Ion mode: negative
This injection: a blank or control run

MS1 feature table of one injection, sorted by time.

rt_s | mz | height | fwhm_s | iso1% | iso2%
312 | 248.025 | 2.1e5 | 25 | - | -
314 | 106.040 | 7.4e5 | 10 | - | -
314 | 182.017 | 4.1e5 | 181 | - | -
314 | 83.024 | 4.0e5 | 8 | - | -
315 | 149.987 | 3.1e5 | 47 | - | -
315 | 208.015 | 3.1e5 | 126 | - | -
315 | 136.008 | 1.9e5 | 53 | - | -
325 | 164.009 | 1.7e7 | 18 | - | -
327 | 136.998 | 4.4e6 | 47 | - | -
327 | 106.040 | 5.8e5 | 12 | - | -
329 | 194.019 | 2.5e5 | 31 | - | -
329 | 180.003 | 2.5e5 | 22 | - | -
331 | 160.510 | 2.4e5 | 19 | - | -
335 | 125.003 | 3.2e5 | 43 | - | -
339 | 100.003 | 2.9e6 | 79 | - | -
339 | 136.008 | 1.8e5 | 28 | - | -
341 | 149.999 | 3.8e5 | 30 | - | -
341 | 149.987 | 3.3e5 | 83 | - | -
343 | 164.009 | 1.6e7 | 37 | - | -
343 | 118.003 | 1.1e7 | 60 | - | -
343 | 181.014 | 4.1e6 | 275 | - | -
343 | 109.003 | 3.8e6 | 14 | - | -
343 | 160.510 | 2.8e5 | 14 | - | -
343 | 208.017 | 2.7e5 | 73 | - | -
343 | 137.011 | 2.5e5 | 8 | - | -
343 | 180.007 | 2.3e5 | 18 | - | -
343 | 191.019 | 1.9e5 | 21 | - | -
347 | 124.993 | 3.4e5 | 63 | - | -
349 | 166.053 | 6.3e6 | 78 | - | -
349 | 124.993 | 2.8e5 | 68 | - | -
355 | 194.019 | 2.3e5 | 35 | - | -
355 | 140.070 | 1.9e5 | 187 | - | -
357 | 179.020 | 9.6e6 | 42 | - | -
357 | 137.011 | 2.5e5 | 14 | - | -
359 | 136.998 | 3.7e6 | 60 | - | -
361 | 150.001 | 2.7e5 | 80 | - | -
363 | 149.999 | 4.0e5 | 122 | - | -
363 | 125.003 | 3.3e5 | 46 | - | -
363 | 208.035 | 3.0e5 | 201 | - | -
363 | 347.046 | 1.9e5 | 20 | - | -
